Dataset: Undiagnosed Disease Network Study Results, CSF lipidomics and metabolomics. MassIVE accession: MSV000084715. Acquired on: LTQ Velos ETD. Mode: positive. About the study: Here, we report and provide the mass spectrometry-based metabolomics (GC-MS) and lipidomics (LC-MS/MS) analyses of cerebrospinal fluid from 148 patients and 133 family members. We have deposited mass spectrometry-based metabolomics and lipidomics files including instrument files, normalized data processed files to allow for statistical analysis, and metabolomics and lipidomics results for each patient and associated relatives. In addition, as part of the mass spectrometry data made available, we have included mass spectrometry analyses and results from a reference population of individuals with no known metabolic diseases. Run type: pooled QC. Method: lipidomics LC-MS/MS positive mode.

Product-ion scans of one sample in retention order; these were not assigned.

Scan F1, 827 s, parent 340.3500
81.0659   3%
97.1068   3%
123.1019   2%
125.0828   2%
164.1757   3%
171.1456   2%
199.2498   4%
206.2320   2%
213.2295   3%
227.2701   5%
256.3113   3%
269.3312   4%
283.2979   4%
304.3778   35%
305.3554   56%
322.3499   62%
323.3471   100%
323.9742   4%

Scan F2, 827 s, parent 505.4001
325.2947   16%
337.1498   29%
345.1148   17%
377.2745   59%
385.2637   24%
387.7831   20%
388.6620   24%
389.4308   19%
417.1826   22%
443.5428   18%
445.2737   53%
447.3610   25%
461.2211   21%
476.9972   18%
487.3943   100%
488.2390   51%
496.8507   40%
497.5138   47%

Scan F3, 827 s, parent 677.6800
304.2940   2%
321.3922   2%
322.2887   3%
323.3387   1%
338.3720   55%
339.3152   100%
340.3277   50%

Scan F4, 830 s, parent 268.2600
114.0755   3%
123.1354   3%
128.0719   4%
135.1019   3%
137.1258   4%
142.1279   3%
149.1352   4%
151.1505   3%
153.1683   2%
156.1265   4%
170.1522   4%
177.1586   3%
184.1837   4%
198.1606   4%
212.2496   4%
233.2162   57%
251.2336   100%
268.2626   10%

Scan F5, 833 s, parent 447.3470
86.1156   8%
99.1366   28%
141.1695   96%
142.1570   49%
149.0306   5%
149.9856   2%
289.1691   70%
290.1753   100%
307.2381   16%
308.2085   36%

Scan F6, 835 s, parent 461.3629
83.1006   13%
99.1046   52%
141.1210   100%
149.0482   9%
155.1169   57%
167.0345   6%
255.0154   1%
289.0872   85%
301.0641   2%
301.9593   3%
303.1258   68%
307.2023   64%
321.2124   58%
400.3103   12%
401.3057   15%
403.2665   1%
443.3822   4%
452.8995   2%

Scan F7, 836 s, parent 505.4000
241.1171   23%
244.2910   16%
281.1930   22%
333.1069   17%
365.3221   26%
372.4295   31%
389.1949   17%
395.3532   15%
420.0193   16%
421.2672   21%
431.4668   22%
447.1654   21%
449.2869   60%
469.4334   18%
487.4710   63%
488.4823   78%
493.4618   20%
496.9993   100%

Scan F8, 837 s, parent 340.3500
149.1977   2%
171.2214   3%
185.2036   2%
213.1838   3%
227.2831   3%
241.2188   3%
242.2352   3%
255.3128   3%
256.1720   3%
269.2942   2%
270.2816   3%
284.2685   3%
303.3059   5%
304.3174   14%
305.3057   53%
322.3396   26%
323.3061   100%
323.9138   5%

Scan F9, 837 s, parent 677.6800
321.1841   2%
322.3945   3%
338.3203   57%
339.3346   100%
340.3627   53%
357.1359   1%
592.1591   2%
593.2460   2%
603.4523   2%
617.5632   3%
618.3906   2%
619.4335   4%
620.2532   2%
621.2786   2%
641.3627   2%
659.7037   5%
660.4234   4%
661.5602   10%

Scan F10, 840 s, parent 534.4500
186.0987   11%
376.3259   19%
447.3076   15%
449.1997   21%
450.3008   12%
452.5331   36%
461.3665   15%
474.3346   43%
475.2433   31%
476.0748   18%
477.1834   24%
478.3343   11%
481.2047   10%
490.7436   10%
498.4471   24%
499.2963   17%
516.3400   100%
517.3976   72%

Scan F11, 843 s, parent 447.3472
83.0786   2%
85.0823   32%
86.0786   10%
99.0780   24%
100.0994   9%
141.1060   90%
142.1224   53%
148.9912   6%
150.0645   2%
167.0694   1%
286.8726   2%
288.1762   3%
289.1584   66%
290.0880   100%
307.1516   19%
308.1702   31%

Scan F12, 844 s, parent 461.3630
83.1019   13%
85.1120   51%
99.0867   56%
113.0952   5%
141.1039   100%
149.0954   10%
153.9749   1%
155.1241   54%
167.0691   7%
287.0882   2%
289.0981   98%
300.6875   2%
303.1320   79%
307.1754   63%
321.2106   55%
400.7002   1%
443.4552   3%
453.0636   3%

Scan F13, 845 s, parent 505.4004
169.0317   9%
251.0779   10%
275.0475   8%
283.0929   7%
285.0974   11%
318.3217   14%
337.2375   10%
363.8195   26%
429.6602   7%
444.9145   13%
447.2452   9%
459.7542   12%
461.0826   9%
487.3675   64%
488.5910   13%
496.9189   100%
497.5403   28%
498.6708   17%

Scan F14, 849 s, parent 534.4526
376.6743   9%
404.2184   11%
447.4045   10%
449.0936   21%
450.0314   10%
452.5445   19%
471.3528   9%
473.6598   11%
474.4236   22%
475.3885   29%
476.3963   12%
477.1909   18%
492.3666   11%
498.5002   12%
499.2715   34%
516.4495   70%
517.3677   100%
525.5456   9%

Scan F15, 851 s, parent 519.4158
361.3882   28%
387.2375   12%
389.2485   11%
415.2300   11%
419.4125   10%
433.9674   13%
459.1480   34%
461.1664   42%
463.2303   21%
475.0463   15%
477.3144   15%
483.3530   12%
484.2624   12%
501.3526   100%
502.2637   26%
508.4231   13%
511.0820   11%
513.5344   24%

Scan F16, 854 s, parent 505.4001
292.2197   10%
361.3340   9%
366.1736   9%
373.3189   15%
377.1822   14%
387.3678   10%
399.3418   11%
408.3381   11%
413.9472   23%
438.8239   23%
443.8268   20%
445.4395   19%
447.3182   23%
462.0946   12%
470.1932   14%
487.6639   86%
488.4269   40%
497.2356   100%

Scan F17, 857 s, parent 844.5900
370.2716   23%
408.4539   31%
426.2802   26%
468.4137   29%
484.4208   23%
525.1662   44%
544.2784   24%
627.2055   31%
659.5584   25%
744.3661   32%
785.8051   70%
787.5560   35%
788.5072   100%
806.4091   30%
808.5919   50%
810.6183   35%
812.6939   27%
826.7731   53%

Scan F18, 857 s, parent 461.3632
83.0955   11%
85.1006   45%
99.1042   52%
141.1147   100%
149.1047   9%
155.1387   56%
167.0936   4%
287.0975   2%
289.1210   100%
301.8597   4%
303.1299   72%
307.1884   50%
321.2122   40%
443.1640   3%
453.1807   2%

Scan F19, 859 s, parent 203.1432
59.0903   3%
116.0839   5%
119.1346   18%
123.1363   5%
135.0385   6%
137.1199   5%
143.1662   100%
145.1724   14%
157.0089   35%
170.1154   11%
175.1397   82%
185.1851   82%
187.1566   10%
188.1689   28%

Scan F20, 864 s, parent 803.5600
203.1079   5%
204.1363   5%
219.1804   99%
220.1582   90%
221.1710   20%
505.0489   1%
560.1526   1%
561.2062   3%
562.3449   3%
616.8743   1%
618.3440   1%
673.5980   1%
674.5052   2%
729.6092   10%
730.5710   13%
783.8494   2%
785.2375   15%
786.5287   100%

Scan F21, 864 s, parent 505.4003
181.0834   13%
239.1900   13%
273.2410   10%
283.0256   9%
343.2015   9%
383.2446   16%
385.2127   11%
407.2649   78%
408.3824   17%
417.2284   10%
421.0903   17%
446.4328   24%
461.2771   23%
462.1153   22%
487.1732   33%
488.3854   98%
496.3169   19%
497.0071   100%

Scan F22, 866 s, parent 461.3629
85.1083   51%
97.0928   4%
99.0738   55%
113.0798   7%
141.1543   94%
149.0150   9%
155.1516   63%
167.0764   4%
286.7764   1%
289.0886   100%
289.7608   3%
303.0925   82%
306.3022   2%
307.1748   52%
321.1869   44%
443.3645   3%
461.3565   4%

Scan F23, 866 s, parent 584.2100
163.0603   1%
237.0797   100%
238.0802   32%
239.0762   50%
311.0983   4%
312.0993   2%
313.0956   6%

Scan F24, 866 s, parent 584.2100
237.0720   14%
238.0906   7%
239.0593   11%
311.1420   2%
313.1772   3%
371.1544   2%
373.1172   5%
387.1007   1%
533.0480   1%
534.3256   9%
535.1323   100%
567.5773   1%

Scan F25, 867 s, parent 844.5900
367.0125   34%
408.3916   46%
605.4485   38%
728.4749   42%
732.7845   41%
759.6073   71%
760.6540   70%
762.3315   32%
784.6802   91%
786.5923   71%
788.4620   85%
799.0942   47%
801.1354   73%
808.5267   68%
809.4044   59%
825.8974   39%
826.6851   100%
827.8392   75%

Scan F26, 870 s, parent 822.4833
257.2016   5%
370.1695   9%
386.1271   5%
548.2819   5%
588.3623   11%
604.3410   70%
676.2329   3%
710.5639   3%
737.1675   9%
759.3883   4%
762.7133   3%
763.6230   4%
766.5458   100%
778.5052   3%
780.3173   3%
794.5942   21%
804.6065   8%
805.6888   8%

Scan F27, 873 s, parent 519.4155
349.1419   7%
399.3844   11%
403.2051   10%
419.4846   9%
433.9329   17%
435.1014   17%
441.4481   9%
445.4510   8%
459.3682   39%
461.1346   33%
475.0840   12%
477.5146   8%
483.4146   7%
484.3178   14%
487.5332   9%
501.3598   100%
502.3825   34%
513.7347   16%

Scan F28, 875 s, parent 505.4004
265.1909   20%
274.8427   12%
305.1850   39%
305.9525   18%
333.2204   11%
391.1003   22%
407.3693   36%
428.4301   22%
447.2405   39%
448.3061   22%
460.2724   20%
463.2697   13%
465.5134   19%
469.0172   11%
479.0364   17%
487.4447   89%
488.4818   61%
496.9463   100%

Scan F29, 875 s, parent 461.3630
85.0859   48%
99.1179   55%
113.1515   9%
141.0899   88%
149.0046   9%
155.1383   68%
167.0359   5%
286.7943   1%
287.7836   2%
289.1164   100%
303.0933   81%
307.1599   52%
321.1463   38%
401.4372   1%

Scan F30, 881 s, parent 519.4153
218.1740   11%
219.1752   11%
331.3152   11%
387.3153   10%
389.1773   18%
435.0979   12%
445.2490   11%
459.0133   44%
460.6653   9%
461.4106   31%
475.2001   11%
477.3036   9%
483.3739   10%
484.2610   11%
491.7048   9%
501.3546   100%
502.2712   36%
513.7717   17%

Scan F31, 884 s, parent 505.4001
159.1920   8%
239.2534   15%
313.2514   11%
372.2623   8%
389.0175   11%
402.8871   9%
409.2831   16%
431.2828   27%
445.2296   22%
447.2504   31%
462.1619   19%
462.9833   11%
469.3174   17%
487.2582   66%
487.9183   10%
488.7004   15%
491.5357   22%
497.2461   100%

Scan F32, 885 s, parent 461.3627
83.0860   10%
85.0947   46%
99.0832   49%
141.0927   86%
149.0978   10%
155.1255   62%
167.0887   2%
289.0851   100%
289.7987   1%
303.1333   81%
303.7820   2%
307.2141   41%
321.2030   36%
453.0823   1%

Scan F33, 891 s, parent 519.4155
150.9454   11%
313.0871   9%
389.7187   11%
392.6740   10%
405.3541   13%
417.3648   14%
431.2376   30%
434.9425   14%
445.3863   22%
459.2043   38%
460.1443   10%
461.1237   21%
475.1508   9%
475.9005   10%
483.4236   13%
501.5093   100%
502.4290   19%
511.0013   18%

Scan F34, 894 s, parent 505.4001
135.1090   14%
198.9339   13%
299.2054   12%
320.1705   26%
364.0562   12%
369.3566   18%
372.3611   14%
413.3329   22%
445.3087   14%
447.1995   22%
457.4297   11%
463.2620   13%
469.4539   15%
472.2556   23%
483.0044   29%
487.3161   100%
488.3407   28%
496.9211   79%

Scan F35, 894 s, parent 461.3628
83.1009   9%
85.0960   36%
97.1135   3%
99.0389   47%
113.0361   8%
141.1049   90%
149.0815   8%
155.1266   60%
167.0291   4%
289.0504   100%
303.1091   81%
307.1492   41%
321.1659   28%
327.3155   1%

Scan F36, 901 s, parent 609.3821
363.2005   15%
419.2762   88%
469.3316   13%
475.2836   100%
481.1162   9%
506.9373   9%
523.4924   11%
524.2278   15%
548.7325   33%
549.4017   89%
550.4868   15%
551.3200   30%
553.4733   43%
565.2580   21%
572.9742   13%
590.8091   37%
591.4603   71%
592.5341   46%

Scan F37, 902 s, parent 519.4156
271.1360   16%
371.2980   13%
387.2405   14%
409.1874   15%
424.0123   18%
431.2176   14%
433.9485   14%
435.0344   26%
459.2860   38%
460.3134   18%
461.2538   69%
463.2569   13%
477.2730   15%
483.2846   36%
484.0466   16%
501.3557   100%
502.2558   34%
513.3812   19%

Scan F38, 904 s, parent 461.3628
83.0855   9%
99.1107   50%
113.1248   8%
141.1422   85%
149.0507   8%
155.1583   59%
167.0894   3%
286.8804   1%
289.1254   100%
289.7408   1%
303.1295   86%
307.1956   40%
321.1943   31%
321.8343   2%

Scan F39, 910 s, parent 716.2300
149.0451   7%
177.1111   3%
221.0857   3%
223.0639   10%
225.0439   4%
237.0799   53%
266.9984   7%
281.0520   20%
285.0103   14%
287.0275   4%
297.0819   4%
299.0623   11%
341.0186   40%
355.0707   100%
359.0297   23%
371.1018   14%
415.0330   4%
429.0896   26%

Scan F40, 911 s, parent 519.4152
253.1418   5%
287.1277   4%
345.2745   4%
387.2796   4%
431.2925   9%
434.2528   5%
435.0389   8%
445.3225   4%
459.2281   11%
461.2951   13%
463.3788   4%
481.4454   6%
484.2910   4%
487.3613   4%
501.4276   47%
502.3333   4%
503.3276   5%
519.4111   100%

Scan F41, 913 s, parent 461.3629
83.1055   8%
85.0854   45%
99.0532   43%
113.0846   7%
141.0918   78%
148.9749   7%
155.1042   61%
166.9967   2%
286.7064   1%
289.0470   100%
301.8741   2%
303.1129   78%
307.1592   37%
321.2906   26%
443.3271   1%

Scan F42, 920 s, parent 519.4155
209.2434   9%
211.1889   10%
335.0889   8%
359.3224   8%
392.9694   11%
419.2534   12%
431.3045   9%
434.3508   9%
457.3683   10%
459.2911   44%
460.0693   15%
461.2947   41%
463.5690   8%
475.0422   14%
483.2290   17%
501.3781   100%
502.3629   35%
511.0432   15%

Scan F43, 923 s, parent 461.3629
85.1125   47%
99.0875   44%
113.0846   8%
141.1401   77%
149.0063   11%
155.1509   61%
167.0094   3%
287.8723   3%
289.0872   100%
289.7503   2%
301.8243   2%
303.1264   84%
307.1887   39%
321.1976   32%

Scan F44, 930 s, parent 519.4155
255.0372   20%
303.0067   9%
384.6749   11%
387.2141   17%
431.3223   9%
435.0765   20%
437.1920   18%
445.3378   13%
459.2195   33%
461.3584   25%
463.2557   9%
483.4263   19%
487.3434   8%
491.4760   11%
501.3711   100%
502.3561   37%
508.0876   10%
510.3929   12%

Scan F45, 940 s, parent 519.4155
255.2863   14%
291.2487   14%
313.2185   16%
371.3899   18%
389.7938   14%
431.3664   22%
434.0184   29%
443.1360   13%
456.9727   14%
459.2535   49%
461.3912   48%
463.3488   14%
475.1530   13%
477.2781   15%
483.1474   26%
484.3373   15%
501.4488   100%
502.3643   18%

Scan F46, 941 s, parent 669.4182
117.9873   7%
211.1626   7%
279.0830   8%
387.0982   12%
459.3235   8%
499.2403   100%
555.3027   69%
556.3046   14%
588.7168   7%
611.3658   15%
612.4025   8%
644.5599   8%
657.8567   8%

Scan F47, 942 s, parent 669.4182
211.1823   9%
385.2154   7%
437.1845   7%
539.3383   11%
583.9633   12%
584.9738   10%
593.5187   7%
595.3773   13%
606.2831   7%
609.3515   27%
611.3167   100%
613.3497   12%
620.3315   7%
625.3419   16%
631.1201   9%
633.4120   15%
651.3196   43%
652.4203   18%

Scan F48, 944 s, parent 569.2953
345.0434   1%
401.1072   19%
457.1700   100%
513.2325   14%
569.2924   1%

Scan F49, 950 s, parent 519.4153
253.1887   9%
327.1992   10%
387.2269   20%
407.1742   10%
419.1894   9%
425.1731   10%
431.3835   12%
445.1473   13%
457.1130   11%
459.2730   35%
460.1377   15%
461.2082   53%
473.4736   12%
483.3350   12%
501.3307   100%
502.2745   34%
504.2239   11%
510.9503   25%

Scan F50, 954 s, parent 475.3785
83.1053   15%
85.1183   43%
99.1057   59%
113.0914   34%
141.1196   77%
148.9535   11%
155.1130   52%
169.1216   39%
289.1059   100%
303.1294   67%
307.1600   63%
317.1532   65%
321.2283   39%
335.2033   33%
419.3132   8%
457.3316   15%
458.3996   8%
475.3749   42%

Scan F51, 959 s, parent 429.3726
163.0914   20%
165.0904   100%
175.1461   10%
191.1794   9%
205.1465   14%
219.2232   8%
299.2036   7%
317.2377   13%
318.9359   14%
341.0686   22%
345.1441   8%
369.1861   16%
371.2166   11%
373.2997   7%
385.2915   6%
401.3969   23%
411.3411   48%
429.3773   53%

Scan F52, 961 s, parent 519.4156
217.1831   14%
373.4016   11%
385.0255   13%
387.3088   12%
391.1433   11%
434.0687   10%
435.1593   23%
459.1550   39%
460.1252   15%
461.2966   28%
475.4035   24%
477.2028   12%
483.4548   21%
500.8685   14%
501.6100   100%
502.6688   32%
510.4737   24%
511.1249   12%

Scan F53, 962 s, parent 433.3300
85.1142   42%
99.0818   20%
115.1436   5%
127.1040   73%
141.1425   81%
148.9997   19%
275.0964   100%
289.0895   84%
293.2272   23%
307.2611   24%
320.9416   7%
323.0191   6%
373.2184   5%
375.2239   6%
387.4477   4%
391.3956   6%
415.2862   28%
416.3210   18%

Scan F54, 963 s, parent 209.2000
108.1051   2%
113.0813   3%
124.1061   6%
125.9901   2%
137.0870   1%
139.1205   21%
147.1569   4%
149.0447   58%
150.9839   7%
152.1693   17%
163.1974   12%
166.1504   7%
167.0847   46%
168.0551   2%
173.0400   2%
181.0807   7%
189.1491   1%
191.1084   100%

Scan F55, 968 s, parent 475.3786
85.0646   44%
99.0873   58%
113.0804   27%
141.1110   90%
148.9902   13%
155.1241   58%
169.1656   41%
289.0627   100%
303.0754   63%
307.1646   53%
315.9376   4%
317.1678   60%
321.1639   34%
335.1733   41%
415.0762   7%
419.2819   17%
457.1991   18%
458.1485   4%

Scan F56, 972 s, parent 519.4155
209.1270   10%
255.1289   14%
257.1539   12%
267.2410   9%
311.3166   11%
328.2821   11%
431.0684   9%
434.5287   11%
437.0699   9%
456.1168   10%
459.2234   34%
461.2388   44%
475.0207   13%
483.2629   12%
501.3418   100%
502.3177   18%
510.4831   12%
511.4887   9%

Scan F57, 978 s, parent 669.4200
146.9198   5%
227.9478   4%
283.2632   9%
384.3516   5%
392.8903   6%
395.1848   5%
443.1727   8%
499.2404   72%
500.2442   18%
532.4755   6%
555.3030   100%
556.3058   34%
573.8713   4%
611.3663   44%
612.3692   16%

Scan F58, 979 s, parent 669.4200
537.2759   4%
555.4489   2%
579.4230   2%
581.3822   3%
584.1443   3%
595.3666   3%
606.2306   4%
609.4959   6%
611.3181   100%
612.2816   2%
625.2390   2%
633.2269   3%
634.0814   2%
639.5370   2%
650.8046   4%
651.4780   8%
652.4127   3%
660.4044   2%

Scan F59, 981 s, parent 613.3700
444.1825   4%
445.1831   5%
499.2420   7%
500.2437   47%
501.2471   100%
556.3068   10%
557.3093   51%
613.3724   9%

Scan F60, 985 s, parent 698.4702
311.2936   2%
439.4516   2%
453.3903   2%
481.6716   2%
553.5094   2%
560.0646   2%
611.4014   100%
612.8214   4%
635.6396   2%
638.4296   5%
639.3461   5%
640.4098   5%
641.2473   2%
663.4740   3%
680.4636   11%
681.5350   21%
689.7985   2%
693.3010   2%

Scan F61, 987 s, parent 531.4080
97.1081   2%
111.1154   9%
122.9978   2%
125.1341   2%
167.1797   5%
185.1801   4%
241.2124   1%
273.1924   41%
291.2148   30%
345.2200   100%
363.2020   2%
513.4004   49%

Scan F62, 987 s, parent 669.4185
221.2388   5%
263.0946   6%
309.2591   6%
393.3208   7%
407.4074   5%
451.8097   5%
533.1567   7%
537.3790   5%
549.4562   5%
551.1089   5%
581.2574   11%
591.5319   6%
609.3932   21%
611.4119   100%
612.1561   5%
651.5720   8%
652.5236   8%
660.1930   4%

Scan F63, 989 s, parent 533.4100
111.0759   12%
112.1395   4%
125.0219   5%
167.1422   7%
185.2310   5%
186.2394   2%
273.1454   18%
274.1712   23%
275.1541   37%
291.1408   11%
292.1767   18%
293.1924   30%
345.2180   30%
346.2075   63%
347.1898   100%
513.5210   3%
514.4008   28%
515.3679   88%

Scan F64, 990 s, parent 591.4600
309.3261   8%
343.0281   5%
369.2093   5%
389.1319   5%
422.0583   7%
459.1888   9%
509.2075   5%
515.3630   7%
516.3766   6%
531.3768   25%
532.4536   45%
533.4958   100%
534.5078   6%
537.8190   4%
555.6458   13%
573.3975   78%
574.5229   98%
582.6486   9%

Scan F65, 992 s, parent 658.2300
163.0609   6%
165.0570   1%
181.0713   1%
237.0799   100%
238.0805   31%
239.0764   42%
281.0515   1%
311.0984   5%
312.0997   3%
313.0959   4%

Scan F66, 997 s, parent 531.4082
97.1115   2%
105.0746   1%
111.1008   9%
123.0028   2%
125.1230   2%
167.1702   4%
185.2162   3%
273.1907   42%
291.1841   31%
345.2424   100%
363.3286   2%
513.3922   58%

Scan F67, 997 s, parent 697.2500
311.1538   20%
347.2049   13%
485.3319   15%
535.0454   15%
547.2791   12%
566.9268   24%
598.6355   16%
599.4594   26%
609.3630   21%
612.1544   48%
637.1729   65%
638.7853   38%
639.5671   13%
653.4703   16%
661.1356   20%
679.1694   100%
680.3387   54%
689.0250   18%

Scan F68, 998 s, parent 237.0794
104.1435   53%
105.1365   3%
109.1216   12%
121.1277   2%
145.0836   3%
152.1966   11%
161.0645   5%
173.1524   3%
175.1237   2%
178.0723   2%
179.1852   20%
191.2256   10%
193.2007   3%
201.2314   6%
209.2223   9%
219.2093   100%
220.2731   14%
223.2642   3%

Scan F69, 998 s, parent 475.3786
85.1179   44%
99.0926   58%
113.1181   32%
141.1361   85%
149.0900   14%
155.1595   49%
167.0158   5%
169.1212   50%
289.0988   100%
303.1214   63%
307.1952   49%
317.1187   70%
321.2125   35%
335.2277   34%
415.0594   4%
417.2167   4%
419.3024   7%
457.2995   13%

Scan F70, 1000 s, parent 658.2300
163.0610   7%
165.0578   1%
181.0713   1%
237.0798   100%
238.0803   28%
239.0763   40%
311.0983   5%
312.0982   1%
313.0961   4%

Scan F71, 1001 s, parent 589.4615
255.1885   12%
270.1674   47%
401.2595   9%
457.4263   10%
459.3083   8%
468.8228   8%
469.4745   22%
487.2343   8%
501.4495   8%
503.8527   18%
527.3182   8%
529.1689   36%
531.2970   100%
545.4226   9%
553.3301   9%
570.8287   38%
571.5757   45%
572.4256   17%

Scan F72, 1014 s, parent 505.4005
283.1037   6%
343.2103   5%
361.2534   6%
405.3275   6%
423.4938   6%
431.2753   9%
443.3456   5%
445.2226   36%
447.3224   12%
448.2732   10%
461.5213   11%
470.3535   7%
487.5081   54%
488.3701   25%
496.9274   66%
497.5663   19%
498.4627   5%
505.4080   100%

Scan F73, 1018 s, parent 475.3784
85.1060   33%
99.0903   51%
113.1489   27%
141.1026   72%
149.0439   14%
155.1358   52%
166.9566   5%
169.1423   44%
289.1160   100%
303.1243   65%
307.1621   39%
317.1749   70%
321.1899   24%
335.2133   28%
417.2105   4%
419.3417   3%
439.2239   3%
457.2782   12%

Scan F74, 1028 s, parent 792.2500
184.1000   5%
280.9132   5%
357.0930   7%
373.1338   5%
429.0822   8%
430.2083   5%
431.1485   14%
445.1436   5%
447.1626   10%
503.2471   7%
504.1932   10%
505.1250   25%
741.5591   10%
743.1490   100%
756.4229   6%
757.2469   16%
773.8010   6%
774.6942   9%
